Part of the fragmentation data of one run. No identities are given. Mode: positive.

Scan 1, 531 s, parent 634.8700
ProductMz = 158.9648; 225.0865; 226.9514; 226.9991; 227.9532; 239.1237; 265.9625; 294.9349; 321.1620; 347.2158; 362.9323; 411.2395; 465.2401; 503.3864; 519.3939; 529.1460; 549.3604; 588.7238; 609.7949; 631.5162; 632.4338; 632.4870
I = 32; 9; 100; 11; 14; 13; 16; 12; 10; 12; 21; 9; 9; 10; 10; 9; 10; 9; 9; 10; 9; 10

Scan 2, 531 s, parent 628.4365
ProductMz = 51.0041; 177.9097; 226.9478; 261.1919; 315.1555; 331.1841; 341.1071; 341.3790; 345.2062; 353.2179; 365.1257; 373.2375; 500.4241; 555.3889; 558.4504; 579.4443; 598.9429; 606.3234; 625.0121; 625.4447; 626.4778; 628.4326
I = 10; 9; 9; 12; 10; 8; 10; 8; 8; 9; 8; 13; 9; 9; 10; 11; 9; 10; 10; 13; 9; 100

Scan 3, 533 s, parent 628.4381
ProductMz = 72.0563; 115.0510; 129.9884; 169.0502; 173.1519; 212.1081; 226.9815; 227.0984; 243.1707; 283.2632; 319.1865; 348.2091; 356.0972; 480.1931; 571.4256; 620.0948; 625.0508; 625.4325; 625.6314; 626.4603; 626.4926; 628.4348
I = 8; 7; 13; 8; 7; 8; 8; 7; 8; 7; 8; 10; 8; 7; 8; 9; 8; 8; 7; 13; 15; 100

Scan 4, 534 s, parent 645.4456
ProductMz = 125.0690; 159.1154; 173.1441; 201.1647; 231.1013; 233.0761; 233.1119; 304.9892; 315.1321; 333.1672; 335.1796; 341.1731; 343.2845; 361.2386; 363.2131; 389.2311; 521.3213; 524.9825; 642.4753; 642.9830; 643.5654; 645.4514
I = 14; 19; 13; 12; 12; 100; 26; 13; 13; 13; 15; 12; 12; 13; 16; 15; 16; 13; 12; 16; 13; 85

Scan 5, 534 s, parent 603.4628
ProductMz = 56.0315; 109.0985; 126.0940; 129.9897; 169.1020; 194.8970; 226.9486; 233.1098; 260.2350; 265.9641; 293.1707; 316.8110; 317.1727; 318.1694; 319.1858; 320.1924; 345.2007; 346.6638; 517.4042; 600.4111; 601.5344; 603.4628
I = 10; 10; 12; 18; 11; 12; 15; 11; 12; 25; 10; 10; 14; 10; 100; 10; 18; 12; 10; 14; 12; 38

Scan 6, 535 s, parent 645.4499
ProductMz = 123.0425; 129.9954; 131.0851; 149.1289; 191.0108; 191.9738; 201.1703; 225.1162; 226.9517; 233.0760; 234.0816; 304.9713; 315.3134; 333.1576; 359.2148; 361.2384; 364.2407; 383.3144; 449.3671; 601.4491; 643.4435; 643.4566
I = 24; 21; 29; 25; 20; 25; 22; 24; 22; 100; 32; 33; 23; 26; 21; 22; 20; 22; 20; 20; 45; 27

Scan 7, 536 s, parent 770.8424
ProductMz = 157.1051; 226.9529; 249.1731; 265.9628; 275.1631; 294.9440; 333.9556; 362.9270; 408.2327; 411.3522; 430.9094; 485.2875; 486.2472; 487.2884; 498.9000; 619.4169; 746.1938; 767.5961; 768.0842; 768.5382; 768.5931; 770.8420
I = 12; 100; 12; 16; 11; 17; 12; 31; 13; 11; 41; 23; 12; 14; 22; 11; 14; 12; 11; 22; 14; 13

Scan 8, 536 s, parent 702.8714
ProductMz = 158.9622; 226.9503; 227.9565; 267.1382; 294.9433; 362.9296; 365.1314; 417.2303; 418.2227; 418.2502; 430.9078; 498.8983; 566.8735; 628.4216; 669.4611; 698.9879; 699.4935; 699.6090; 699.9916; 700.4928; 700.9781; 701.2703
I = 9; 67; 10; 9; 11; 23; 14; 14; 8; 10; 33; 8; 9; 8; 10; 77; 100; 12; 53; 27; 16; 7

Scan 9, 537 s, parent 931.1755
ProductMz = 183.1001; 226.9507; 265.9585; 305.1628; 327.1830; 337.0957; 362.9284; 365.1407; 430.9088; 431.9248; 624.0875; 674.8741; 820.6313; 863.6190; 901.0877; 913.5698; 927.6428; 927.6938; 928.6459; 928.7124; 928.7745; 929.6539
I = 22; 100; 42; 24; 20; 22; 21; 22; 28; 20; 21; 20; 22; 22; 22; 23; 31; 43; 27; 58; 34; 73

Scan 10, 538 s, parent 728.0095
ProductMz = 164.8553; 226.9565; 262.2536; 284.2936; 365.1337; 401.2264; 417.2233; 443.2450; 595.4435; 657.4356; 661.4454; 685.4473; 686.4317; 688.4518; 698.9850; 724.8256; 724.8629; 725.5029; 725.5398; 725.6056; 726.5013; 728.0118
I = 10; 15; 39; 10; 10; 10; 10; 9; 9; 13; 13; 27; 18; 11; 15; 13; 11; 30; 16; 12; 47; 100

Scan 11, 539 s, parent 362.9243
ProductMz = 90.9775; 106.9701; 115.8954; 143.8518; 158.9643; 159.9848; 223.1049; 225.1079; 226.9512; 278.9204; 279.9741; 290.1629; 295.1086; 305.1707; 317.2403; 347.6985; 360.2437; 360.2756; 360.3171; 361.2009; 361.2422; 361.2536
I = 32; 34; 26; 32; 100; 29; 26; 26; 72; 30; 27; 30; 30; 27; 28; 31; 26; 32; 26; 36; 70; 47

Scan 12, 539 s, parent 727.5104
ProductMz = 158.9635; 226.9555; 262.2502; 265.9599; 266.8623; 445.2529; 453.8976; 473.2765; 655.1746; 661.4560; 685.4377; 686.4182; 686.4728; 698.4888; 717.6578; 723.5749; 724.4805; 724.5883; 725.1746; 725.5017; 725.5809; 727.5086
I = 4; 8; 7; 4; 4; 4; 4; 5; 4; 5; 8; 4; 5; 4; 4; 4; 4; 6; 8; 8; 4; 100

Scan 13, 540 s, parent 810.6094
ProductMz = 135.0103; 158.9614; 191.1430; 197.9627; 226.9540; 231.1077; 245.0475; 265.9632; 266.9802; 284.9831; 469.9308; 501.2877; 515.3132; 529.3499; 554.3307; 609.7314; 727.5087; 807.0264; 807.5441; 807.5796; 808.2583; 810.6054
I = 18; 24; 13; 15; 35; 15; 14; 33; 15; 19; 18; 16; 25; 17; 16; 14; 17; 15; 16; 17; 15; 100

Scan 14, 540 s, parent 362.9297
ProductMz = 94.8740; 145.1087; 158.9638; 174.1347; 177.1627; 209.0643; 224.9435; 226.9510; 226.9789; 243.1031; 265.1468; 271.3179; 275.2030; 295.0500; 301.0471; 304.8020; 342.2505; 343.1081; 360.2259; 361.1450; 361.2278; 361.2703
I = 30; 31; 73; 27; 29; 28; 28; 100; 29; 32; 28; 30; 44; 30; 26; 36; 27; 51; 30; 41; 36; 31

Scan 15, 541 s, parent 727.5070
ProductMz = 129.9826; 226.9496; 260.1222; 262.2548; 497.8195; 659.5137; 685.4418; 686.4427; 687.4360; 690.9694; 706.4810; 707.5119; 719.5369; 723.5699; 724.5901; 724.8184; 725.0221; 725.1700; 725.4440; 725.5067; 725.8430; 727.5063
I = 1; 4; 1; 2; 2; 2; 5; 2; 1; 1; 2; 2; 2; 2; 2; 3; 1; 5; 1; 4; 4; 100

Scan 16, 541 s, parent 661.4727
ProductMz = 179.0690; 185.1503; 195.1270; 207.0637; 213.1080; 216.9100; 225.0684; 243.9088; 375.2286; 377.2270; 403.2479; 404.2443; 489.3321; 549.3392; 567.4342; 591.4706; 593.4331; 601.4353; 658.5112; 659.4686; 659.5383; 661.4706
I = 21; 23; 20; 23; 20; 21; 29; 20; 23; 23; 56; 24; 33; 21; 23; 27; 27; 36; 21; 100; 35; 84

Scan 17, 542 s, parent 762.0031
ProductMz = 158.9613; 225.1573; 226.9506; 420.9562; 604.8289; 624.8608; 691.4927; 694.4868; 727.5035; 728.0052; 728.5112; 728.7075; 729.0076; 729.5140; 741.1866; 744.5125; 758.5797; 759.0599; 759.2626; 759.5432; 759.5832; 760.0873
I = 17; 7; 27; 9; 7; 7; 10; 7; 100; 96; 48; 7; 39; 17; 8; 8; 18; 8; 8; 21; 17; 8

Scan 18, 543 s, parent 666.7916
ProductMz = 129.9928; 158.9669; 211.1443; 226.9545; 283.0618; 283.2656; 311.2943; 311.3375; 319.1822; 337.0673; 365.1320; 401.2209; 430.9203; 559.5230; 580.8503; 644.7545; 663.5297; 663.5432; 663.7914; 664.4600; 664.9599; 666.7855
I = 23; 19; 19; 99; 18; 30; 24; 19; 22; 19; 21; 27; 19; 25; 19; 19; 36; 31; 19; 20; 30; 100

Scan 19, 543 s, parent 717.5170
ProductMz = 115.1135; 163.1508; 183.1507; 206.0840; 226.9510; 231.1993; 243.1720; 243.9351; 255.1622; 310.9166; 351.2239; 513.4365; 566.9176; 628.1157; 692.8079; 695.1420; 702.9648; 713.5366; 715.4694; 715.5302; 716.0126; 717.5093
I = 24; 29; 22; 25; 65; 39; 30; 36; 29; 22; 27; 28; 24; 27; 22; 25; 23; 29; 31; 50; 40; 100

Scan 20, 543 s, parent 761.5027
ProductMz = 158.9655; 197.9729; 226.9488; 265.9611; 430.9022; 690.5773; 727.5029; 728.0102; 728.5090; 729.0073; 729.1975; 730.0129; 738.9734; 740.8881; 744.1934; 757.5015; 757.5508; 757.5703; 757.5867; 758.5581; 758.6309; 759.5638
I = 8; 8; 16; 9; 7; 11; 100; 91; 46; 15; 7; 9; 7; 7; 8; 7; 10; 7; 9; 9; 9; 20

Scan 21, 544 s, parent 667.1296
ProductMz = 158.9647; 226.9503; 265.9543; 311.2845; 343.9024; 357.2075; 359.9939; 362.9242; 365.1203; 383.2252; 385.0083; 597.4327; 598.9354; 600.4449; 663.3707; 663.5441; 664.5056; 664.9363; 665.1182; 665.4783; 665.5305; 667.1281
I = 43; 73; 15; 15; 15; 14; 15; 42; 19; 14; 15; 15; 17; 15; 15; 16; 20; 16; 16; 26; 17; 100

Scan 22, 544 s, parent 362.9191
ProductMz = 90.9758; 156.9924; 158.9630; 158.9944; 189.0529; 189.1650; 191.1365; 197.9169; 213.8746; 226.9500; 243.1002; 248.1218; 251.1787; 293.7452; 294.9802; 307.1865; 319.1925; 333.2266; 359.3641; 360.2108; 361.2401; 361.2641
I = 36; 20; 100; 23; 33; 27; 22; 21; 20; 84; 46; 25; 45; 24; 31; 25; 25; 23; 25; 43; 27; 56

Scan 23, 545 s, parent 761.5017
ProductMz = 226.9549; 265.9614; 297.1396; 362.9259; 365.1331; 367.2318; 431.2754; 618.4066; 690.5996; 727.0018; 727.5060; 728.0082; 728.1931; 728.5080; 729.0071; 729.5052; 747.1106; 757.5598; 758.5466; 759.5240; 759.5332; 759.5804
I = 20; 6; 5; 8; 5; 4; 5; 5; 5; 6; 100; 85; 7; 38; 13; 8; 6; 5; 8; 10; 7; 10

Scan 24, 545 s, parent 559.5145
ProductMz = 107.0847; 149.1311; 181.9527; 184.8907; 189.1599; 191.0324; 192.0093; 226.9573; 233.1126; 233.1367; 251.0752; 252.8838; 265.1394; 333.1293; 375.0434; 394.0626; 425.3332; 484.3758; 545.0936; 556.5972; 557.4247; 559.5162
I = 13; 12; 10; 9; 12; 9; 10; 19; 18; 12; 9; 10; 13; 9; 8; 10; 9; 9; 9; 9; 14; 100

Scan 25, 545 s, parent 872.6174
ProductMz = 163.1408; 226.9494; 265.1524; 265.9597; 333.1656; 362.9272; 401.9339; 430.9180; 469.9225; 537.8997; 566.8917; 567.3633; 605.9154; 727.4152; 770.8737; 810.5946; 857.5507; 869.1639; 869.6301; 869.6898; 870.6076; 872.6143
I = 18; 100; 15; 28; 15; 24; 29; 52; 18; 27; 27; 16; 25; 15; 18; 18; 15; 16; 52; 19; 31; 70

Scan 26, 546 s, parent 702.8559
ProductMz = 158.9626; 226.9520; 227.0591; 227.9882; 294.9425; 294.9706; 362.9300; 365.1284; 401.2235; 430.9135; 431.3126; 431.9116; 443.2751; 496.3168; 632.4369; 663.4796; 667.4549; 698.9839; 699.4821; 699.9949; 700.4946; 700.6252
I = 36; 100; 12; 12; 18; 17; 41; 29; 16; 43; 13; 16; 14; 14; 13; 15; 16; 17; 27; 22; 18; 16

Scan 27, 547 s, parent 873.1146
ProductMz = 141.0721; 158.9613; 226.9514; 265.9643; 294.9344; 362.9240; 367.0122; 401.9744; 430.9104; 469.9215; 469.9270; 537.9081; 729.4929; 737.5679; 741.8867; 841.6423; 856.8356; 869.6324; 870.6401; 870.9409; 871.5712; 873.1136
I = 20; 20; 43; 22; 27; 34; 21; 22; 55; 29; 32; 24; 21; 23; 24; 22; 21; 34; 36; 20; 43; 100

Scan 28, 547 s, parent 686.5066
ProductMz = 147.0406; 197.9847; 226.9543; 236.9842; 249.1146; 362.9283; 377.1917; 401.2277; 401.3116; 402.2296; 403.2458; 415.3500; 431.2825; 469.9261; 525.3830; 666.7986; 667.1176; 667.4661; 670.4488; 672.7017; 683.4531; 683.4874
I = 47; 43; 65; 53; 40; 51; 52; 97; 37; 38; 39; 37; 47; 40; 39; 100; 87; 47; 38; 39; 54; 80

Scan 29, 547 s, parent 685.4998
ProductMz = 161.0928; 198.9763; 226.9558; 309.9854; 362.9254; 377.2381; 388.4035; 401.2294; 402.2351; 412.9706; 430.9115; 453.8373; 485.3702; 545.3588; 593.2863; 621.5115; 667.4813; 667.8204; 683.4407; 683.4908; 683.5484; 685.5005
I = 21; 21; 37; 25; 29; 35; 21; 45; 54; 21; 24; 21; 21; 22; 21; 23; 21; 23; 23; 82; 30; 100

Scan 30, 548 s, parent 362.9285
ProductMz = 78.9395; 90.9752; 105.0350; 158.9636; 159.9616; 166.0670; 179.0677; 179.1049; 195.1022; 204.9385; 226.9507; 248.0630; 250.9715; 291.1584; 299.1863; 303.1650; 319.1793; 347.1634; 360.2138; 360.2629; 360.2896; 360.3308
I = 27; 31; 34; 77; 44; 31; 28; 40; 31; 41; 100; 48; 28; 29; 32; 31; 34; 31; 33; 33; 47; 31

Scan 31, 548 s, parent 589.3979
ProductMz = 151.1144; 158.9672; 181.0876; 181.1223; 181.9582; 211.1274; 216.9278; 221.1301; 226.0956; 249.9142; 260.8895; 277.1355; 333.2276; 365.1200; 387.2404; 395.2757; 518.3739; 586.4140; 587.0500; 587.4612; 587.5410; 589.4044
I = 13; 15; 14; 16; 13; 15; 16; 12; 12; 14; 12; 14; 13; 13; 13; 15; 12; 12; 14; 25; 31; 100

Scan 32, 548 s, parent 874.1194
ProductMz = 158.9673; 226.9541; 263.8559; 265.9596; 294.9333; 307.1631; 362.9286; 401.9323; 418.9222; 430.9113; 498.8939; 538.9141; 560.5264; 605.8834; 660.1041; 741.8664; 809.8649; 871.6374; 871.7264; 872.0649; 872.6079; 874.1107
I = 26; 42; 19; 39; 16; 17; 17; 22; 20; 39; 22; 18; 16; 16; 16; 16; 19; 52; 17; 20; 100; 18

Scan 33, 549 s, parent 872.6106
ProductMz = 158.9625; 169.1044; 226.9518; 228.9539; 258.7165; 265.9675; 362.9267; 365.1381; 372.9902; 430.9126; 431.0652; 537.9056; 559.5099; 566.9006; 605.9040; 843.4174; 867.0339; 868.3342; 869.6260; 870.5958; 870.6471; 872.6154
I = 9; 11; 31; 9; 10; 9; 15; 11; 9; 25; 9; 14; 13; 11; 12; 9; 9; 9; 19; 14; 9; 100

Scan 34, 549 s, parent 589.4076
ProductMz = 125.0599; 183.0973; 191.9681; 217.2676; 241.1345; 247.1369; 264.1304; 275.1661; 302.1895; 303.2079; 337.2396; 343.1110; 365.1337; 434.8841; 437.1969; 453.2994; 518.3765; 546.0416; 574.1855; 586.3943; 587.4159; 589.4136
I = 16; 16; 15; 16; 14; 14; 17; 14; 13; 13; 15; 14; 13; 12; 17; 14; 16; 16; 16; 15; 19; 100

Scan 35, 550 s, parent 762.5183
ProductMz = 139.0319; 158.9672; 226.9545; 265.9626; 399.2984; 430.9194; 434.2499; 457.3217; 490.3197; 505.3103; 512.0687; 727.5053; 727.8718; 728.0099; 728.5150; 729.0077; 729.5191; 734.9540; 744.2172; 744.8683; 759.5475; 760.5561
I = 6; 6; 11; 9; 6; 7; 6; 6; 6; 6; 7; 93; 6; 100; 53; 25; 15; 6; 7; 6; 19; 10

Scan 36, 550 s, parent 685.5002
ProductMz = 48.9907; 158.9641; 175.1381; 226.9625; 239.1304; 296.3109; 305.1728; 356.2357; 372.9555; 373.2255; 377.2251; 401.2290; 402.2324; 403.2387; 430.9140; 590.0647; 666.7814; 666.8287; 667.1262; 667.4705; 683.4772; 685.4977
I = 4; 5; 4; 5; 4; 4; 5; 4; 4; 4; 7; 100; 12; 4; 4; 4; 4; 5; 5; 4; 4; 17

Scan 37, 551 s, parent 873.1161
ProductMz = 226.9497; 265.9632; 294.9373; 333.9525; 362.9274; 365.1554; 388.0311; 401.9413; 430.9219; 469.9185; 559.5217; 605.8986; 804.6234; 810.8474; 833.2521; 838.8348; 869.6072; 869.6629; 870.6121; 870.6558; 871.6149; 873.1163
I = 42; 22; 18; 15; 16; 11; 10; 11; 19; 19; 13; 20; 10; 11; 10; 15; 22; 18; 11; 15; 18; 100

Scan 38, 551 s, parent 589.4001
ProductMz = 130.9924; 138.0535; 158.9672; 216.9248; 249.1100; 250.9431; 279.1716; 291.1890; 291.2465; 303.2307; 330.2144; 336.9401; 345.1138; 402.9142; 450.4293; 495.7945; 545.4700; 558.8891; 586.3976; 586.8979; 587.4124; 589.4035
I = 17; 14; 20; 13; 15; 14; 15; 13; 14; 13; 14; 14; 15; 16; 15; 15; 14; 18; 14; 16; 32; 100

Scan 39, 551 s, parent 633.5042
ProductMz = 90.9766; 158.9645; 168.0562; 226.9509; 241.1808; 257.0910; 317.1839; 318.1826; 321.2429; 337.0874; 345.2025; 346.2007; 347.2239; 365.1385; 414.1674; 501.3354; 596.4382; 597.9106; 630.5278; 630.9855; 631.4459; 631.4896
I = 28; 24; 13; 100; 15; 13; 22; 23; 13; 13; 13; 15; 19; 15; 13; 13; 15; 13; 16; 15; 20; 16

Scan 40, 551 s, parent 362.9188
ProductMz = 51.0566; 90.9012; 91.0017; 97.0612; 114.0252; 158.9651; 159.9666; 163.1790; 187.1064; 190.0060; 209.0838; 226.9513; 229.9538; 243.0975; 244.0891; 279.1583; 319.1578; 331.1870; 331.2196; 360.2420; 361.2112; 361.3656
I = 16; 14; 30; 18; 18; 100; 22; 20; 18; 11; 12; 61; 15; 15; 13; 13; 18; 17; 14; 18; 13; 10

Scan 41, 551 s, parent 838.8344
ProductMz = 129.9870; 226.8136; 226.9498; 265.9583; 333.9538; 352.8922; 362.9249; 362.9834; 430.9118; 498.9018; 566.8904; 570.0238; 597.8716; 634.8760; 702.8503; 769.6129; 777.0255; 800.7664; 803.5935; 807.4197; 821.9204; 836.6238
I = 11; 12; 100; 14; 9; 10; 51; 15; 52; 20; 11; 10; 10; 11; 10; 10; 10; 11; 11; 10; 12; 20

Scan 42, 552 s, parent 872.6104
ProductMz = 119.0219; 197.9483; 226.9516; 265.9629; 294.9409; 333.1950; 362.9246; 418.8669; 430.9097; 469.9254; 566.8708; 605.9115; 633.5008; 745.4982; 836.5967; 838.3115; 869.5925; 869.6403; 869.6861; 870.6613; 870.8593; 872.6140
I = 6; 6; 31; 21; 8; 6; 16; 6; 8; 8; 7; 11; 6; 10; 6; 6; 10; 12; 6; 6; 6; 100

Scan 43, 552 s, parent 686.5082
ProductMz = 121.1036; 158.9591; 197.1211; 226.9467; 294.6910; 329.1315; 348.1868; 353.2026; 361.2294; 377.2280; 401.2310; 402.2364; 403.2345; 457.2964; 534.0738; 619.4908; 666.7661; 667.1318; 667.8078; 683.4646; 683.5122; 684.4500
I = 7; 5; 5; 7; 5; 6; 6; 5; 8; 8; 100; 27; 5; 5; 5; 6; 6; 8; 8; 6; 8; 8

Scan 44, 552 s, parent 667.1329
ProductMz = 158.9642; 217.0099; 226.9530; 235.1695; 265.9598; 283.2592; 294.9348; 311.2925; 362.9239; 413.2765; 488.7933; 558.3640; 595.4679; 647.4702; 651.4481; 663.4202; 663.5077; 664.1030; 664.4733; 664.5363; 665.4640; 667.1288
I = 16; 15; 62; 14; 19; 36; 15; 26; 15; 15; 16; 21; 18; 16; 15; 17; 20; 17; 25; 18; 25; 100

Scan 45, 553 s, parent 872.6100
ProductMz = 158.9664; 226.9529; 265.9637; 333.9508; 362.9222; 398.8649; 401.9293; 430.9166; 605.8980; 667.4648; 770.8303; 806.5603; 829.8052; 855.1122; 865.5403; 869.1138; 869.3651; 869.4349; 869.6030; 869.6730; 870.6254; 872.6116
I = 13; 29; 10; 10; 15; 6; 7; 18; 11; 6; 7; 6; 7; 8; 6; 7; 8; 7; 6; 22; 14; 100

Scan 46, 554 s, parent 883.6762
ProductMz = 121.1045; 189.0532; 215.0951; 216.9275; 226.9485; 247.0928; 256.1797; 265.9670; 271.1826; 284.2575; 299.1515; 309.1802; 345.2132; 599.3792; 627.3838; 653.8089; 746.5450; 786.5818; 880.6684; 881.7073; 882.0847; 883.6803
I = 13; 15; 14; 13; 40; 14; 15; 19; 16; 14; 14; 13; 13; 13; 23; 20; 13; 13; 18; 31; 13; 100

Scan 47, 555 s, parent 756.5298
ProductMz = 158.9617; 159.8232; 226.9470; 256.0526; 273.1871; 295.9378; 305.9234; 338.2661; 348.9288; 351.1870; 352.8958; 359.8890; 365.1352; 418.9112; 429.2297; 727.4839; 732.9387; 735.5357; 736.2046; 736.8742; 753.5881; 756.5287
I = 14; 8; 27; 10; 10; 9; 8; 10; 8; 8; 8; 8; 14; 13; 8; 16; 10; 8; 8; 9; 11; 100

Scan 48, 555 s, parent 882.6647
ProductMz = 104.8638; 197.9789; 226.9546; 259.7728; 265.9588; 304.9745; 362.9237; 379.9110; 430.9100; 469.9298; 475.0040; 540.3825; 574.4805; 799.5342; 813.6068; 815.5135; 847.1536; 879.5891; 879.6666; 880.6623; 880.8470; 882.6573
I = 21; 26; 67; 23; 32; 29; 35; 20; 32; 21; 20; 22; 36; 24; 25; 20; 24; 25; 27; 24; 21; 100

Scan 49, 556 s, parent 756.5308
ProductMz = 130.0178; 226.9515; 237.1124; 340.1667; 351.2205; 362.9164; 421.2707; 429.2543; 430.9172; 469.9221; 471.3152; 500.8097; 551.8555; 555.0453; 602.9383; 713.7242; 724.4898; 727.5013; 728.0225; 732.5132; 752.6113; 756.5328
I = 6; 10; 3; 3; 4; 7; 3; 4; 5; 4; 3; 4; 3; 4; 4; 4; 5; 4; 8; 4; 4; 100

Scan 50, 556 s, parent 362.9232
ProductMz = 90.9789; 147.0983; 150.9773; 158.9632; 186.9947; 224.0221; 226.9501; 243.0892; 262.1239; 269.8124; 277.9666; 287.7953; 293.1190; 299.1584; 303.1750; 321.2355; 324.8880; 328.2153; 332.2297; 360.2555; 361.2028; 361.2450
I = 16; 20; 23; 100; 14; 16; 48; 15; 16; 24; 15; 14; 23; 16; 15; 27; 15; 17; 22; 18; 16; 32

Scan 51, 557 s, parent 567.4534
ProductMz = 91.9850; 109.0982; 120.9886; 129.9917; 158.9635; 158.9971; 159.9716; 182.2263; 186.1962; 197.9737; 217.0828; 226.9527; 226.9910; 265.9577; 282.2763; 294.9420; 362.9255; 392.0717; 430.9158; 564.9455; 565.4161; 567.4553
I = 11; 8; 7; 6; 58; 9; 8; 7; 8; 8; 7; 100; 8; 11; 8; 12; 14; 8; 7; 7; 10; 33

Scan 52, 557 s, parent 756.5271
ProductMz = 129.9861; 130.0020; 135.0006; 158.9702; 213.1399; 226.9521; 227.9558; 265.9647; 301.2082; 419.0372; 430.9192; 434.2122; 471.3022; 647.2567; 718.6091; 721.9017; 735.8537; 749.3785; 754.2048; 754.5805; 754.8615; 756.5287
I = 3; 2; 3; 2; 3; 6; 2; 4; 2; 2; 3; 3; 3; 3; 3; 2; 2; 2; 3; 3; 3; 100

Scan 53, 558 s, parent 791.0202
ProductMz = 158.9679; 226.9507; 226.9879; 232.9181; 277.1948; 339.7341; 362.9299; 379.9148; 401.9327; 469.9191; 566.8956; 736.1774; 756.3840; 756.5286; 757.0252; 757.5274; 758.0460; 782.4551; 787.5654; 788.5484; 788.5883; 788.8925
I = 29; 28; 16; 14; 13; 15; 16; 17; 24; 14; 18; 16; 14; 100; 86; 56; 18; 17; 19; 31; 20; 14

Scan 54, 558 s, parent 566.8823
ProductMz = 90.9844; 91.0130; 158.9640; 159.9689; 173.0835; 197.9740; 200.2374; 217.0769; 221.9585; 226.9519; 227.9542; 293.0952; 294.9329; 333.1968; 362.9222; 363.1024; 363.9137; 372.0495; 375.3090; 549.3542; 564.4683; 565.2338
I = 11; 12; 33; 10; 10; 16; 12; 12; 10; 100; 10; 10; 11; 10; 27; 10; 9; 9; 10; 11; 9; 10

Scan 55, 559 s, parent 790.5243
ProductMz = 119.0782; 129.9839; 225.1129; 226.9487; 326.9561; 343.9771; 500.9349; 559.9005; 565.4756; 566.9163; 626.7571; 651.8756; 661.4534; 721.6397; 743.3441; 756.5295; 757.0224; 757.5310; 758.0431; 769.3183; 787.5710; 788.5742
I = 13; 11; 11; 30; 12; 11; 11; 13; 11; 13; 13; 12; 12; 12; 12; 66; 100; 29; 19; 13; 33; 12

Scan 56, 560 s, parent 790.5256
ProductMz = 158.9614; 197.9680; 216.9339; 226.9484; 265.9606; 266.9627; 362.9300; 506.0799; 576.9195; 741.8926; 745.2001; 756.5291; 757.0295; 757.3812; 757.5317; 758.0439; 758.5379; 786.6281; 788.0511; 788.5588; 788.6139; 790.5312
I = 16; 8; 8; 34; 21; 9; 12; 9; 12; 13; 9; 100; 75; 9; 40; 26; 11; 8; 9; 11; 9; 16

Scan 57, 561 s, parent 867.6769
ProductMz = 158.9648; 190.9751; 191.1067; 226.9491; 322.2848; 369.2273; 386.2163; 401.2282; 433.2648; 466.7851; 473.3033; 500.3172; 585.3607; 614.4139; 701.4652; 731.5661; 788.1628; 831.1226; 836.0950; 844.5760; 863.6598; 867.6736
I = 21; 24; 20; 40; 22; 22; 21; 20; 25; 20; 20; 20; 40; 20; 20; 22; 20; 32; 24; 21; 22; 100

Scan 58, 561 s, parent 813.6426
ProductMz = 158.9663; 226.9518; 257.9082; 333.9870; 353.2701; 362.9305; 403.2621; 430.9132; 438.2707; 469.9240; 502.3427; 678.6030; 749.5590; 756.5319; 758.5253; 809.5354; 810.0861; 811.3203; 811.5819; 811.6403; 811.6624; 813.6426
I = 10; 35; 10; 10; 11; 14; 10; 13; 11; 23; 10; 11; 11; 11; 10; 11; 13; 11; 12; 13; 13; 100

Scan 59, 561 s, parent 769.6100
ProductMz = 226.9506; 227.9525; 262.2541; 265.9634; 323.9254; 362.9253; 430.9182; 431.0120; 494.8127; 498.9100; 566.8745; 572.5385; 590.5522; 634.8721; 728.7633; 752.6232; 753.6359; 767.5424; 767.6185; 767.6968; 768.0475; 769.6174
I = 100; 20; 18; 20; 15; 34; 60; 14; 14; 21; 22; 19; 20; 18; 14; 20; 14; 52; 24; 18; 17; 92

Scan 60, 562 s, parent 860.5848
ProductMz = 104.9920; 113.0167; 129.9881; 137.0634; 200.9520; 226.9510; 235.9719; 261.0724; 265.9646; 300.7875; 408.9072; 482.3057; 719.5533; 792.5877; 793.6052; 794.6007; 830.6174; 857.5765; 857.6727; 858.5851; 858.6716; 860.5748
I = 13; 11; 17; 11; 13; 16; 14; 11; 31; 11; 12; 17; 11; 100; 65; 19; 11; 12; 34; 13; 45; 12

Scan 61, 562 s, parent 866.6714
ProductMz = 129.9960; 162.9453; 191.0627; 213.1517; 217.0800; 220.1284; 226.9523; 227.1760; 265.9578; 343.9732; 345.2189; 392.0955; 430.9135; 447.9149; 491.8529; 500.3015; 585.3386; 747.4315; 821.6052; 838.1207; 855.2524; 866.6617
I = 14; 13; 14; 13; 21; 13; 36; 14; 16; 13; 13; 13; 14; 13; 13; 17; 15; 14; 15; 14; 13; 100

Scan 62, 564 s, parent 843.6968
ProductMz = 132.9934; 158.9662; 225.1692; 226.9500; 247.1427; 252.8646; 265.9620; 324.8878; 426.3997; 429.2521; 433.3439; 434.3483; 435.3542; 451.3684; 561.3636; 686.1332; 756.5303; 757.0215; 839.6699; 840.6661; 841.5752; 841.6287
I = 12; 10; 7; 24; 7; 7; 18; 7; 7; 9; 100; 30; 13; 7; 7; 7; 15; 13; 21; 19; 12; 17

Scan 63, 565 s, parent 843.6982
ProductMz = 132.9842; 158.9624; 197.9721; 226.9471; 228.9576; 261.7247; 263.2453; 327.2181; 362.9239; 433.3411; 434.3442; 437.1837; 451.3365; 756.5261; 757.0297; 757.5313; 757.6638; 758.0406; 839.6479; 840.6641; 841.6116; 841.6587
I = 20; 37; 20; 29; 24; 17; 17; 19; 21; 100; 29; 20; 21; 19; 20; 22; 16; 18; 32; 46; 20; 35

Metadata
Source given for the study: Homo sapiens
Instrument: maXis
Study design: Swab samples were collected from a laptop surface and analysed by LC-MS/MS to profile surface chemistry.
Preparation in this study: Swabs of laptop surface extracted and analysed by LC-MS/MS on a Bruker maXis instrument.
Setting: laptop surface
Material: laptop surface swab
Study: laptop v3
Keywords: Laptop
MassIVE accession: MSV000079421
